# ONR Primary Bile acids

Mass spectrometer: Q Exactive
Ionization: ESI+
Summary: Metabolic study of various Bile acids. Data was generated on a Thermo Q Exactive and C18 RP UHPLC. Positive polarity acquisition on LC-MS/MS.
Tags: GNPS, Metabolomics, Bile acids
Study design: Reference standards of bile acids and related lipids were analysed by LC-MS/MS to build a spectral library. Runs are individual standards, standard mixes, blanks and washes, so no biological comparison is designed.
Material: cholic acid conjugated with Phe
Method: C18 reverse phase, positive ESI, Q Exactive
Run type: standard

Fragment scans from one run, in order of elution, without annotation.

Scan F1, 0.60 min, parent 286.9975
dominant (above 50% of base peak) | 130.9791; 148.9896; 207.0317; 286.9973
major (20-50%) | 146.9743; 205.0161; 228.9563
minor (5-20%) | 72.9374; 164.9854; 187.0056; 188.9246; 189.0212; 226.9410; 281.8995
trace (below 5%) | 92.0644; 187.9174; 274.7610

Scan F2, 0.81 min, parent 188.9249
dominant (above 50% of base peak) | 188.9250
minor (5-20%) | 163.0053; 170.9143
trace (below 5%) | 75.0609; 134.9743; 152.1921; 170.1185

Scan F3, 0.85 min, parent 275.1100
dominant (above 50% of base peak) | 275.1097
major (20-50%) | 172.9522; 252.9194; 270.9300
minor (5-20%) | 62.9499; 69.9114; 89.8621; 109.0739; 127.1604; 139.1232; 166.1626; 190.9633; 193.9281

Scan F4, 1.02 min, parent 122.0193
dominant (above 50% of base peak) | 122.0193
major (20-50%) | 97.0077
minor (5-20%) | 62.9295; 72.9374; 90.9478; 99.0033; 116.9664
trace (below 5%) | 55.9350; 60.9869; 78.9973; 79.0180; 79.0544; 80.9305; 80.9450; 88.0232; 95.0492; 103.9556; 104.0087; 108.9577; 113.9640; 120.0239

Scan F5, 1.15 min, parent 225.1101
dominant (above 50% of base peak) | 225.1091
major (20-50%) | 134.9039
minor (5-20%) | 135.9053; 207.0986
trace (below 5%) | 52.9457; 52.9620; 58.0802; 63.9466; 71.8831; 162.8985; 186.9199; 214.8948; 214.9142

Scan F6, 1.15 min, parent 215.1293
dominant (above 50% of base peak) | 215.1293
minor (5-20%) | 84.9598; 134.9034; 176.9384; 204.9326
trace (below 5%) | 74.0966; 99.0013; 102.9705; 108.0680; 135.9059; 141.0004; 156.0471; 158.9284; 186.9198; 188.9248; 192.9219; 194.9481

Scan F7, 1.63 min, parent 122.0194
dominant (above 50% of base peak) | 122.0194
major (20-50%) | 97.0077
minor (5-20%) | 62.9295; 72.9375
trace (below 5%) | 78.9973; 79.0179; 88.0233; 90.9478; 95.0490; 99.0035; 103.9558; 104.0085; 108.9584; 113.9637; 116.9661; 120.0238

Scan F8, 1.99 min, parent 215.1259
dominant (above 50% of base peak) | 215.1259
major (20-50%) | 84.9599; 134.9041; 176.9387
minor (5-20%) | 102.9703; 120.9809; 157.0261; 186.9201; 192.9235; 194.9491; 204.9328
trace (below 5%) | 50.9658; 122.1440

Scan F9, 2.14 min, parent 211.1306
dominant (above 50% of base peak) | 188.9241; 193.9300; 211.1297
major (20-50%) | 170.9145; 187.9161; 205.9280; 206.9322
minor (5-20%) | 84.9599
trace (below 5%) | 57.9871; 70.0655; 86.0969; 90.9944; 154.9157

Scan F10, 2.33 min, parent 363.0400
dominant (above 50% of base peak) | 353.0593
major (20-50%) | 363.0437
minor (5-20%) | 81.3537; 166.7140; 184.6425; 335.0484

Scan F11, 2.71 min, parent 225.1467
dominant (above 50% of base peak) | 225.1454
major (20-50%) | 134.9033
minor (5-20%) | 203.1320
trace (below 5%) | 84.0490

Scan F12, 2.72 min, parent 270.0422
dominant (above 50% of base peak) | 229.0749; 247.0267; 247.0846
minor (5-20%) | 55.9648; 58.0379; 84.9598; 121.0763; 229.0161; 247.0482

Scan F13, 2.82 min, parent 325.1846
dominant (above 50% of base peak) | 325.1858
major (20-50%) | 210.1465
minor (5-20%) | 138.0273; 265.1507; 275.0832
trace (below 5%) | 51.9006; 199.9248; 223.9374; 237.0451

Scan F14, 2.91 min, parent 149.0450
dominant (above 50% of base peak) | 149.0449
major (20-50%) | 91.0574; 93.0367
minor (5-20%) | 73.0471; 75.0261; 90.9034; 107.9502; 121.0281; 125.9608; 130.9667
trace (below 5%) | 72.9372; 79.0209; 89.9396; 93.0697; 107.0859; 108.9142; 122.0189; 126.9248; 131.9299; 132.0810; 133.0135; 136.0003

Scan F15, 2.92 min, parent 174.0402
dominant (above 50% of base peak) | 149.9403; 151.9376; 168.9841; 169.0349
major (20-50%) | 90.9032; 92.9001
minor (5-20%) | 122.0195; 131.9298; 133.9270; 150.0142; 150.9424; 150.9737; 151.0242; 167.9511; 169.9484
trace (below 5%) | 148.9771; 156.1861; 170.0344

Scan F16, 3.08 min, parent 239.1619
dominant (above 50% of base peak) | 239.1618
major (20-50%) | 84.9598; 136.9046; 216.9161
minor (5-20%) | 159.0809; 188.9203
trace (below 5%) | 53.9669; 142.9628; 152.1432; 162.9154; 215.9172

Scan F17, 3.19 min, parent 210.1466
dominant (above 50% of base peak) | 210.1466
major (20-50%) | 186.9199
minor (5-20%) | 84.9598; 152.9145; 186.9652; 187.9201; 204.9309; 205.9287
trace (below 5%) | 56.8935; 97.0850; 102.9699

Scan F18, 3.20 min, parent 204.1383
dominant (above 50% of base peak) | 113.9638; 204.1387
major (20-50%) | 131.9745
minor (5-20%) | 61.9146; 84.9598; 88.9089; 154.9894; 162.0914

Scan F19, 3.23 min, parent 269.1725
dominant (above 50% of base peak) | 269.1720
minor (5-20%) | 63.0462; 125.0963; 142.0456; 196.2359

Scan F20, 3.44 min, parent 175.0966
dominant (above 50% of base peak) | 151.9376
major (20-50%) | 59.0496; 92.9002
minor (5-20%) | 133.9269; 169.9480
trace (below 5%) | 87.9219; 90.9040; 110.9111; 130.0093; 131.0635; 132.0807; 146.1233

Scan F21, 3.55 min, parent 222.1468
dominant (above 50% of base peak) | 222.1466
major (20-50%) | 84.9600
minor (5-20%) | 132.9041; 163.0400; 176.9804; 199.9975; 212.9146
trace (below 5%) | 83.0311

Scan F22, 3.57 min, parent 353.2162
dominant (above 50% of base peak) | 238.1777; 353.2172
minor (5-20%) | 59.0498; 133.9670; 138.0274; 155.0535; 293.1826; 305.8221

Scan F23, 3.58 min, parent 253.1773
dominant (above 50% of base peak) | 230.0481; 253.1767
minor (5-20%) | 57.0699; 72.9374; 113.9639; 211.9413; 212.0370; 217.1598; 225.0805

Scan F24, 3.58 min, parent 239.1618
dominant (above 50% of base peak) | 239.1619
major (20-50%) | 84.9600; 216.9158
minor (5-20%) | 136.9048
trace (below 5%) | 86.0695; 116.0051; 217.0170

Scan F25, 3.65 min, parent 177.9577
dominant (above 50% of base peak) | 172.9524
major (20-50%) | 119.0493; 154.9415
minor (5-20%) | 58.0657; 88.0217
trace (below 5%) | 91.0547; 149.9849; 155.9749

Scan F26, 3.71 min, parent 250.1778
dominant (above 50% of base peak) | 250.1777
minor (5-20%) | 110.0173; 203.9390; 224.9277; 226.9234; 226.9546

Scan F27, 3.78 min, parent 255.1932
dominant (above 50% of base peak) | 255.1936
major (20-50%) | 84.9600; 250.9380
minor (5-20%) | 93.9882; 194.9489; 204.9344; 222.9440; 232.9287

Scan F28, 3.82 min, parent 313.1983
dominant (above 50% of base peak) | 313.1985
major (20-50%) | 248.9007; 266.9117
minor (5-20%) | 84.9598; 174.8999; 192.9107; 220.9064
trace (below 5%) | 85.0598; 86.8971

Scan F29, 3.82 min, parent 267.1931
dominant (above 50% of base peak) | 267.1930
minor (5-20%) | 115.0903; 136.9048

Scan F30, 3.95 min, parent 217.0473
dominant (above 50% of base peak) | 157.0259; 217.0473
minor (5-20%) | 81.9920; 120.0195; 151.9378

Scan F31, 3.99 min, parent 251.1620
dominant (above 50% of base peak) | 251.1616
minor (5-20%) | 84.9599; 195.9916; 247.0858
trace (below 5%) | 51.9222

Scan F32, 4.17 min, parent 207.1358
dominant (above 50% of base peak) | 84.9599; 207.1361
major (20-50%) | 115.9641; 133.9747; 143.9973; 149.0599
minor (5-20%) | 58.9346; 102.9705; 113.8859; 125.9865; 138.9412; 149.0961; 184.0027; 202.9302
trace (below 5%) | 50.9559

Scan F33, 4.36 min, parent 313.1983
dominant (above 50% of base peak) | 313.1985
minor (5-20%) | 84.9599; 192.9108; 248.8997; 266.9111; 271.1517
trace (below 5%) | 100.8995; 111.9941; 141.1819; 188.1770; 193.9861; 210.9213; 220.9050; 230.8906; 272.8741

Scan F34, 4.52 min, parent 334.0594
dominant (above 50% of base peak) | 255.0179; 293.0337; 311.0441
major (20-50%) | 84.9599; 211.0282; 237.0073
minor (5-20%) | 56.9652; 229.0387; 312.0476; 318.6816

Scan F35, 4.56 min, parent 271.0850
dominant (above 50% of base peak) | 84.9597; 192.9104
major (20-50%) | 210.9216; 220.9069; 248.9014; 266.9117; 271.0851
minor (5-20%) | 102.9703; 120.9811; 127.0736; 163.0713; 174.9008; 211.0628; 229.0747; 234.2010; 238.9164; 243.0896; 257.0867; 261.1018

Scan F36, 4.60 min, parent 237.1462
dominant (above 50% of base peak) | 237.1465
minor (5-20%) | 129.8512; 153.8742; 172.9522; 214.9150
trace (below 5%) | 51.9460; 54.0438

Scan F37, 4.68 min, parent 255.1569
dominant (above 50% of base peak) | 255.1555
major (20-50%) | 232.9285; 250.9388
minor (5-20%) | 57.0704; 61.0666; 69.0059; 84.9599; 99.8938; 158.9286; 181.0867; 199.0959; 204.9335

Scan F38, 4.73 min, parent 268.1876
dominant (above 50% of base peak) | 250.1783; 268.1875
minor (5-20%) | 50.0476; 62.9164; 73.9065; 136.9040; 202.9422; 217.7885; 262.7749

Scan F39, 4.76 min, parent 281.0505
dominant (above 50% of base peak) | 266.9992
major (20-50%) | 102.9709; 168.8758; 281.0502

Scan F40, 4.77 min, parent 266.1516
dominant (above 50% of base peak) | 136.1168; 138.9617

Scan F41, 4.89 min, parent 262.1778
dominant (above 50% of base peak) | 84.9599; 262.1787
major (20-50%) | 256.8833
minor (5-20%) | 58.0656; 90.8612; 102.9704; 120.9810

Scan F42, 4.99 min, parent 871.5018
dominant (above 50% of base peak) | 409.1828; 427.1932
major (20-50%) | 407.1668; 445.2037; 463.2144
minor (5-20%) | 410.1866; 425.1778; 428.1967; 446.2068
trace (below 5%) | 355.2627; 389.1568; 393.1519; 405.1510; 408.1743; 426.1875; 441.1725; 464.2180; 481.2243

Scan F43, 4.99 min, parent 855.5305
dominant (above 50% of base peak) | 447.2426; 465.2527
minor (5-20%) | 411.2216; 429.2311; 448.2458; 466.2559; 483.2625
trace (below 5%) | 355.2632; 393.2095; 855.5279

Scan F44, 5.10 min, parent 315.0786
dominant (above 50% of base peak) | 292.0631
major (20-50%) | 205.9901; 274.0523
minor (5-20%) | 72.9374; 200.9844; 204.9818; 231.7615; 242.0231; 269.0440
trace (below 5%) | 70.9426; 76.0689; 138.9491

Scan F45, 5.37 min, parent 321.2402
dominant (above 50% of base peak) | 321.2397
minor (5-20%) | 92.0369; 274.8538; 299.0598
trace (below 5%) | 55.9170; 59.9643; 61.0933; 72.9486; 89.9860; 105.0252; 302.0706

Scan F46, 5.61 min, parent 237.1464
dominant (above 50% of base peak) | 237.1463
minor (5-20%) | 118.1112; 134.0833; 172.9530; 179.0692; 191.1427; 213.9421; 219.1389
trace (below 5%) | 51.0059; 52.0173; 54.0208

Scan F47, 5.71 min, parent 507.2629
dominant (above 50% of base peak) | 429.2313; 507.2630
major (20-50%) | 411.2206; 447.2404
minor (5-20%) | 82.9450; 393.2121; 430.2341
trace (below 5%) | 69.0726; 152.9240; 213.2652; 315.1544; 405.6589

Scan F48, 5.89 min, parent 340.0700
dominant (above 50% of base peak) | 300.0622; 301.0581; 340.0740
major (20-50%) | 299.0611
minor (5-20%) | 163.8322; 296.0560
trace (below 5%) | 63.9039

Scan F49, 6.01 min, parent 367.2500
dominant (above 50% of base peak) | 367.2459
minor (5-20%) | 237.9055; 330.7039

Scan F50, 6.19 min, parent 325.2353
dominant (above 50% of base peak) | 325.2354
minor (5-20%) | 81.9252; 126.9257; 233.1677

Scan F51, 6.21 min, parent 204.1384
dominant (above 50% of base peak) | 113.9638; 131.9743; 204.1384
minor (5-20%) | 72.9373; 154.9903
trace (below 5%) | 90.9476; 189.1149

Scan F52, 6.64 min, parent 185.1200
dominant (above 50% of base peak) | 84.9599
major (20-50%) | 102.9705; 120.9649; 162.0078
minor (5-20%) | 111.0439; 113.9640; 116.9716; 120.9809; 121.9665; 131.9743; 132.9672; 143.9808; 152.9543

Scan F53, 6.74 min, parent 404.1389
dominant (above 50% of base peak) | 297.0645
major (20-50%) | 253.0746; 279.0536
minor (5-20%) | 197.0129; 241.0024; 271.0858; 325.0589; 363.1132; 381.1227
trace (below 5%) | 56.9654; 90.0437; 149.0488; 179.7870; 215.0222; 222.9921; 243.7580; 297.0975; 315.0751

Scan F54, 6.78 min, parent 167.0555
dominant (above 50% of base peak) | 84.9598; 167.0555
major (20-50%) | 102.9703; 120.9808; 149.0448
minor (5-20%) | 117.9595; 125.9642; 143.9971
trace (below 5%) | 102.9482; 115.9643; 118.9674; 124.0872; 125.9865; 126.9556; 135.9702; 138.9912; 143.9667; 143.9758; 144.9660; 149.0233; 151.0243

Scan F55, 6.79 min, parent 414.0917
dominant (above 50% of base peak) | 414.0924
trace (below 5%) | 55.9825; 261.7469

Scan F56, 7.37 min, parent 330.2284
dominant (above 50% of base peak) | 171.0142
major (20-50%) | 155.0190; 239.1132
minor (5-20%) | 153.0034; 223.1186; 307.2126
trace (below 5%) | 172.0135; 221.1032; 240.1158; 266.8719

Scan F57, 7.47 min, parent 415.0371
dominant (above 50% of base peak) | 91.0574; 344.9770
major (20-50%) | 415.0379
minor (5-20%) | 73.0472; 80.9479; 119.0862

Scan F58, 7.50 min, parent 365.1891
dominant (above 50% of base peak) | 301.1461; 319.1574
major (20-50%) | 281.1190; 299.1293
minor (5-20%) | 57.9753; 90.9481; 129.0698; 135.8681; 279.1048; 337.1681
trace (below 5%) | 96.0777; 147.8656

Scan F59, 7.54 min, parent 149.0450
dominant (above 50% of base peak) | 149.0450
major (20-50%) | 91.0575; 93.0369; 121.0284
minor (5-20%) | 64.9278; 65.0392; 73.0471; 75.0261; 90.9036; 105.9633; 123.9642; 124.9681
trace (below 5%) | 78.9041; 106.9732; 107.0859; 122.0317; 133.0133

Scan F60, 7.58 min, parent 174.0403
dominant (above 50% of base peak) | 149.9406; 151.9379; 169.0349
major (20-50%) | 90.9034; 92.9002; 133.9268
minor (5-20%) | 91.9037; 108.9141; 131.9297; 150.9425; 150.9660; 151.0242; 167.9511; 169.9490
trace (below 5%) | 118.9674; 123.9551; 132.0812; 150.9761; 170.0352

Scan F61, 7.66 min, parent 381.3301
dominant (above 50% of base peak) | 381.3300
major (20-50%) | 145.0430
minor (5-20%) | 129.0481; 347.2872
trace (below 5%) | 195.0991; 289.2613; 365.3016

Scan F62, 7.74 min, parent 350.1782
dominant (above 50% of base peak) | 327.1611
major (20-50%) | 215.0368; 307.1359; 309.1507
minor (5-20%) | 72.9375; 81.0704; 90.9478; 111.9031; 130.0598; 151.0204; 237.1748; 328.1663
trace (below 5%) | 60.0237

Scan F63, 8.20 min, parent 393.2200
dominant (above 50% of base peak) | 329.1774; 347.1880
major (20-50%) | 307.1361; 311.1675; 327.1609
minor (5-20%) | 138.8950; 192.9683; 309.1520; 325.1466; 330.1821
